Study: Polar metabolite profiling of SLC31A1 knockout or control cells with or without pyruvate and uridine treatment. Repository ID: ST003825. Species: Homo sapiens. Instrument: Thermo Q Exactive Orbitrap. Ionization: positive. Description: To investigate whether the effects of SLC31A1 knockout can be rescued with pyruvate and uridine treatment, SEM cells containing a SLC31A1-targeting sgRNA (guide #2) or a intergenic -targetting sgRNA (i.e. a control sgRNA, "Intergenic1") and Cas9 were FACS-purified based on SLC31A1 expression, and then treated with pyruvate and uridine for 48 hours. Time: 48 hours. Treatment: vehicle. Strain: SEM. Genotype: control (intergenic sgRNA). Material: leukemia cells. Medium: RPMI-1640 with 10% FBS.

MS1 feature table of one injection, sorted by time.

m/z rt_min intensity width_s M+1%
431.078 10.29 1.6e5 38 -
388.144 10.29 7.0e4 30 -
461.358 10.29 5.0e4 41 -
142.050 10.29 4.0e4 50 -
232.140 10.29 3.4e4 11 -
125.038 10.29 2.9e4 8 -
390.102 10.31 1.0e5 56 -
335.097 10.31 9.9e4 41 -
368.081 10.31 8.4e4 56 -
482.114 10.31 7.9e4 14 -
172.024 10.31 6.4e4 20 -
868.132 10.31 5.7e4 12 -
402.123 10.31 3.9e4 17 -
241.155 10.31 3.8e4 17 -
198.149 10.31 3.1e4 17 -
214.180 10.34 3.2e4 12 -
163.072 10.34 3.1e4 11 -
346.039 10.36 5.6e4 9 -
112.050 10.39 7.1e4 24 -
248.087 10.39 7.0e4 18 -
357.055 10.39 4.1e4 9 -
335.073 10.41 3.3e5 12 -
484.129 10.41 1.1e5 24 -
243.026 10.41 6.4e4 18 -
304.102 10.41 4.8e4 11 -
602.156 10.41 3.7e4 9 -
369.053 10.44 1.8e5 14 -
442.118 10.44 1.6e5 52 -
290.146 10.44 5.0e4 8 -
283.019 10.44 4.2e4 15 -
322.112 10.44 3.8e4 12 -
114.055 10.44 3.2e4 24 -
408.112 10.46 1.9e5 43 -
489.085 10.46 1.2e5 12 -
440.102 10.46 8.1e4 38 -
405.112 10.46 5.2e4 55 -
285.093 10.46 4.3e4 12 -
485.053 10.46 4.3e4 12 -
445.058 10.46 3.7e4 8 -
98.096 10.46 3.5e4 23 -
467.100 10.46 3.3e4 6 -
339.102 10.49 1.6e5 41 -
447.072 10.49 9.6e4 54 -
273.072 10.49 8.7e4 18 -
429.061 10.49 4.4e4 8 -
245.027 10.49 4.0e4 11 -
455.121 10.49 3.7e4 35 -
84.064 10.49 3.7e4 24 -
346.056 10.49 3.6e4 11 -
556.148 10.49 3.2e4 6 -
348.055 10.51 3.0e5 18 -
345.042 10.51 2.0e5 14 -
370.133 10.51 1.7e5 14 -
312.092 10.51 1.5e5 43 -
317.047 10.51 1.2e5 29 -
415.084 10.51 1.2e5 15 -
389.069 10.51 1.0e5 46 -
363.032 10.51 8.4e4 15 -
285.071 10.51 6.7e4 29 -
540.157 10.51 5.6e4 24 -
618.146 10.51 5.4e4 14 -
383.129 10.51 4.4e4 8 -
295.085 10.51 4.1e4 30 -
505.118 10.51 4.1e4 27 -
432.082 10.51 3.7e4 17 -
468.133 10.51 3.5e4 20 -
262.139 10.51 3.5e4 8 -
227.055 10.54 2.5e5 14 -
289.054 10.54 2.0e5 27 -
259.045 10.54 1.5e5 29 -
367.097 10.54 1.5e5 62 -
424.108 10.54 1.3e5 75 -
388.029 10.54 7.5e4 14 -
598.141 10.54 4.6e4 11 -
360.054 10.54 4.4e4 21 -
453.086 10.54 4.4e4 40 -
360.092 10.54 4.1e4 40 -
323.060 10.54 4.1e4 17 -
364.098 10.57 2.2e5 38 -
426.123 10.57 2.0e5 69 21
184.049 10.57 1.8e5 14 -
200.056 10.57 1.1e5 14 -
271.044 10.57 1.1e5 27 -
287.039 10.57 7.0e4 30 -
171.005 10.57 5.1e4 11 -
196.061 10.57 4.8e4 27 -
355.065 10.57 4.7e4 125 -
232.043 10.57 4.5e4 12 -
245.077 10.57 4.5e4 24 -
268.967 10.57 4.2e4 9 -
414.950 10.57 4.1e4 11 -
384.112 10.57 4.1e4 29 -
310.112 10.57 3.7e4 6 -
189.039 10.57 2.9e4 11 -
304.066 10.59 3.0e5 23 13
261.072 10.59 2.1e5 12 -
305.049 10.59 2.0e5 27 -
274.056 10.59 1.5e5 21 -
167.034 10.59 1.4e5 24 -
318.092 10.59 1.4e5 14 -
301.053 10.59 1.3e5 20 -
407.081 10.59 1.1e5 162 -
282.082 10.59 1.0e5 18 -
438.094 10.59 6.4e4 71 -
350.107 10.59 5.6e4 73 -
366.101 10.59 5.5e4 104 -
211.024 10.59 4.8e4 37 -
229.034 10.59 4.2e4 11 -
367.069 10.59 3.7e4 8 -
315.071 10.59 3.7e4 20 -
485.091 10.59 3.6e4 14 -
476.115 10.59 3.6e4 9 -
311.179 10.59 3.1e4 20 -
411.112 10.62 2.9e5 18 -
261.060 10.62 2.1e5 23 -
350.071 10.62 2.0e5 59 -
338.071 10.62 1.9e5 26 -
252.993 10.62 1.6e5 49 -
373.074 10.62 1.3e5 58 -
365.105 10.62 1.2e5 27 -
213.040 10.62 1.1e5 23 -
458.022 10.62 1.0e5 12 -
200.041 10.62 8.6e4 18 -
205.082 10.62 7.9e4 15 -
225.039 10.62 7.8e4 20 -
300.092 10.62 7.6e4 30 -
286.055 10.62 7.6e4 17 -
241.067 10.62 6.8e4 24 -
228.050 10.62 6.5e4 21 -
241.034 10.62 4.6e4 15 -
439.019 10.62 4.4e4 11 -
320.097 10.62 4.2e4 9 -
405.063 10.62 3.4e4 15 -
140.034 10.62 3.2e4 32 -
165.018 10.62 3.1e4 17 -
275.040 10.64 3.5e5 15 11
219.050 10.64 2.4e5 14 -
319.063 10.64 2.3e5 61 -
276.071 10.64 2.0e5 73 -
447.018 10.64 1.7e5 15 -
441.066 10.64 1.4e5 29 -
265.055 10.64 1.1e5 12 -
476.033 10.64 1.0e5 11 -
349.087 10.64 8.8e4 24 -
246.985 10.64 8.2e4 30 -
348.091 10.64 8.1e4 65 -
277.103 10.64 7.8e4 20 -
213.087 10.64 7.4e4 74 -
392.968 10.64 6.1e4 17 -
139.039 10.64 5.8e4 27 -
137.023 10.64 5.7e4 38 -
388.086 10.64 5.3e4 87 -
496.110 10.64 5.2e4 23 -
327.070 10.64 4.9e4 46 -
462.978 10.64 4.9e4 9 -
168.011 10.64 4.7e4 40 -
316.065 10.64 4.3e4 75 -
313.051 10.64 4.2e4 17 -
153.018 10.64 4.0e4 6 -
277.055 10.67 1.3e5 37 -
201.040 10.67 1.0e5 18 -
214.091 10.67 8.4e4 112 -
334.076 10.67 8.3e4 30 -
182.045 10.67 7.6e4 26 -
448.119 10.67 7.0e4 32 -
486.125 10.67 5.7e4 18 -
446.021 10.67 4.7e4 11 -
297.060 10.67 4.6e4 59 -
247.045 10.67 4.3e4 15 -
462.992 10.67 4.0e4 8 -
396.092 10.67 3.9e4 8 -
460.129 10.67 3.9e4 27 -
141.018 10.69 2.7e5 17 -
273.037 10.69 2.4e5 15 -
258.061 10.69 1.2e5 30 -
387.064 10.69 1.2e5 32 -
452.103 10.69 8.9e4 90 -
313.066 10.69 8.4e4 21 -
245.065 10.69 8.4e4 77 -
331.076 10.69 8.3e4 26 -
185.045 10.69 7.1e4 24 -
175.071 10.69 6.6e4 15 -
173.044 10.69 6.2e4 20 -
303.070 10.69 5.4e4 61 -
313.029 10.69 4.5e4 8 -
215.067 10.69 3.9e4 26 -
464.138 10.69 2.8e4 8 -
295.065 10.72 2.6e5 12 -
190.035 10.72 5.2e4 58 -
351.032 10.72 4.8e4 12 -
259.056 10.72 4.7e4 15 -
398.071 10.72 4.7e4 20 -
426.067 10.72 4.3e4 17 -
468.114 10.72 3.2e4 14 -
345.080 10.74 9.7e4 40 -
383.117 10.74 9.1e4 34 -
447.074 10.74 8.2e4 63 -
387.033 10.74 6.8e4 26 -
229.199 10.74 4.2e4 368 -
506.112 10.74 3.9e4 30 -
611.021 10.74 3.7e4 8 -
589.043 10.77 2.5e5 14 18
279.071 10.77 1.4e5 43 -
155.034 10.77 1.1e5 20 -
567.060 10.77 1.0e5 12 -
737.991 10.77 9.6e4 17 -
391.043 10.77 7.2e4 14 -
358.134 10.77 6.4e4 9 -
180.050 10.77 6.1e4 15 -
464.101 10.77 5.2e4 15 -
746.095 10.77 4.9e4 8 -
461.358 10.77 4.5e4 58 -
317.060 10.77 4.3e4 14 -
458.130 10.77 3.5e4 8 -
164.128 10.77 3.4e4 26 -
529.971 10.79 1.6e5 18 32
231.050 10.79 1.1e5 23 -
523.129 10.79 8.4e4 55 -
310.076 10.79 7.9e4 75 -
160.133 10.79 4.5e4 27 -
175.090 10.79 4.4e4 232 -
274.972 10.79 4.0e4 8 -
97.028 10.82 2.3e5 17 -
363.091 10.82 2.2e5 61 -
381.082 10.82 1.8e5 23 -
809.007 10.82 1.6e5 11 -
570.997 10.82 1.4e5 21 29
97.027 10.82 1.3e5 15 -
463.107 10.82 1.2e5 43 -
634.996 10.82 9.5e4 14 -
830.989 10.82 6.5e4 12 -
826.034 10.82 6.4e4 12 -
404.059 10.82 4.9e4 35 -
227.066 10.82 3.7e4 8 -
468.004 10.84 1.7e5 15 30
442.964 10.84 7.2e4 15 -
399.103 10.84 5.7e4 34 -
464.975 10.84 4.9e4 15 -
284.098 10.84 4.0e4 18 -
113.035 10.84 3.6e4 9 -
292.982 10.84 3.4e4 8 -
98.984 10.84 2.9e4 9 -
463.071 10.87 2.8e5 17 16
480.098 10.87 9.9e4 20 -
448.972 10.87 8.1e4 20 -
485.053 10.87 8.1e4 17 -
321.081 10.87 4.4e4 50 -
311.108 10.87 4.1e4 15 -
115.050 10.87 3.8e4 154 -
207.061 10.87 3.3e4 20 -
290.087 10.87 3.3e4 26 -
280.066 10.89 1.4e5 17 -
768.059 10.89 5.4e4 9 -
338.003 10.89 3.9e4 9 -
172.116 10.89 3.3e4 9 -
333.043 10.92 1.3e5 47 -
159.040 10.92 1.2e5 12 -
292.066 10.92 7.2e4 40 -
88.039 10.92 5.9e4 18 -
363.067 10.92 5.2e4 17 -
538.084 10.92 4.0e4 8 -
152.057 10.95 2.5e5 14 -
199.033 10.95 2.2e5 12 -
247.056 10.95 1.1e5 12 -
359.069 10.95 9.2e4 14 -
538.141 10.95 4.5e4 73 -
291.032 10.95 4.2e4 18 -
95.060 10.95 3.2e4 32 -
343.039 10.95 2.9e4 8 -
303.047 10.97 1.9e5 12 -
386.046 10.97 1.0e5 17 -
381.102 10.97 8.2e4 72 -
379.086 10.97 7.3e4 135 -
503.102 10.97 6.8e4 64 -
394.095 10.97 4.8e4 50 -
464.138 10.97 3.6e4 9 -
334.088 10.97 3.5e4 11 -
398.128 10.97 3.0e4 14 -
475.068 11.00 2.3e5 17 17
375.113 11.00 9.5e4 12 -
319.113 11.00 9.1e4 11 -
172.061 11.00 3.2e4 8 -
414.950 11.00 3.0e4 12 -
435.075 11.02 1.2e5 31 -
370.096 11.02 1.1e5 26 -
229.046 11.02 5.6e4 35 -
374.091 11.02 5.1e4 49 -
158.045 11.02 4.2e4 15 -
137.023 11.02 3.7e4 9 -
136.039 11.02 3.4e4 54 -
384.112 11.02 3.3e4 18 -
110.060 11.02 3.2e4 12 -
256.176 11.02 2.7e4 14 -
524.124 11.05 1.9e5 18 22
498.145 11.05 6.7e4 31 -
329.048 11.05 5.2e4 37 -
491.044 11.05 4.3e4 9 -
425.084 11.05 3.4e4 6 -
372.091 11.05 3.3e4 12 -
153.018 11.05 3.2e4 9 -
253.034 11.05 2.8e4 8 -
240.143 11.05 2.6e4 20 -
196.982 11.05 2.6e4 20 -
243.050 11.07 2.7e5 14 -
381.042 11.07 1.9e5 15 -
388.144 11.07 1.8e5 15 -
325.076 11.07 1.7e5 14 -
343.053 11.07 1.1e5 12 -
412.107 11.07 8.2e4 49 -
744.079 11.07 5.3e4 12 -
462.145 11.07 5.1e4 14 -
463.089 11.07 4.9e4 12 -
355.097 11.07 4.3e4 9 -
387.052 11.07 3.9e4 17 -
462.992 11.07 3.6e4 20 -
457.058 11.07 3.5e4 20 -
175.181 11.07 3.5e4 25 -
386.092 11.07 3.4e4 31 -
367.070 11.07 3.2e4 11 -
209.045 11.07 3.2e4 14 -
149.064 11.07 2.8e4 15 -
158.081 11.07 2.5e4 43 -
350.155 11.10 2.4e5 12 -
330.081 11.10 6.3e4 20 -
299.037 11.10 5.9e4 56 -
128.071 11.10 3.3e4 23 -
382.096 11.10 3.0e4 25 -
112.050 11.12 8.7e4 8 -
287.087 11.12 6.1e4 12 -
265.055 11.12 5.4e4 14 -
363.150 11.12 4.6e4 11 -
268.967 11.12 4.1e4 24 -
505.119 11.12 3.1e4 25 -
151.039 11.12 2.5e4 14 -
181.009 11.15 1.8e5 46 -
330.029 11.15 9.6e4 28 -
160.076 11.15 8.2e4 78 -
195.029 11.15 5.0e4 46 -
445.110 11.15 3.3e4 25 -
489.127 11.15 2.8e4 23 -
426.006 11.18 3.0e5 17 12
112.051 11.18 1.2e5 14 -
467.020 11.18 6.3e4 15 -
410.091 11.18 3.2e4 18 -
463.991 11.18 3.2e4 11 -
532.131 11.18 3.1e4 23 -
288.071 11.20 8.9e4 20 -
359.038 11.20 7.0e4 20 -
560.123 11.20 3.9e4 18 -
449.103 11.20 3.3e4 20 -
354.083 11.23 2.4e5 18 -
807.038 11.23 3.7e4 6 -
542.116 11.23 3.1e4 18 -
441.980 11.23 2.9e4 6 -
496.110 11.23 2.9e4 14 -
482.002 11.23 2.9e4 6 -
521.113 11.25 6.3e4 61 -
353.087 11.25 6.0e4 18 -
427.098 11.25 5.4e4 25 -
540.157 11.25 3.4e4 8 -
450.066 11.25 3.3e4 34 -
403.084 11.28 1.0e5 75 -
346.087 11.28 9.0e4 20 -
458.113 11.28 6.5e4 106 -
434.091 11.28 4.8e4 96 -
617.693 11.28 4.5e4 25 -
465.085 11.28 3.8e4 101 -
448.119 11.28 3.5e4 12 -
323.060 11.28 3.1e4 14 -
746.095 11.30 1.6e5 15 30
175.144 11.30 6.2e4 17 -
184.070 11.30 5.6e4 18 -
444.077 11.30 4.2e4 9 -
267.119 11.30 3.4e4 9 -
313.014 11.30 3.2e4 6 -
290.146 11.30 3.2e4 6 -
236.124 11.30 3.2e4 14 -
84.064 11.30 3.2e4 103 -
443.080 11.30 3.1e4 11 -
352.123 11.30 2.9e4 11 -
395.080 11.30 2.9e4 34 -
383.060 11.30 2.5e4 12 -
477.084 11.33 2.7e5 38 19
645.128 11.33 1.2e5 14 28
706.077 11.33 1.2e5 32 -
617.818 11.33 9.5e4 23 -
383.092 11.33 8.0e4 35 -
291.032 11.33 7.7e4 17 -
987.909 11.33 4.5e4 23 -
485.090 11.33 3.8e4 77 -
302.098 11.33 3.4e4 12 -
549.109 11.33 3.2e4 17 -
512.124 11.33 3.2e4 61 -
189.040 11.33 2.9e4 9 -
207.124 11.33 2.9e4 276 -
468.097 11.33 2.8e4 17 -
206.067 11.33 2.8e4 44 -
202.119 11.33 2.7e4 9 -
242.642 11.35 4.0e5 14 26
617.943 11.35 1.1e5 31 -
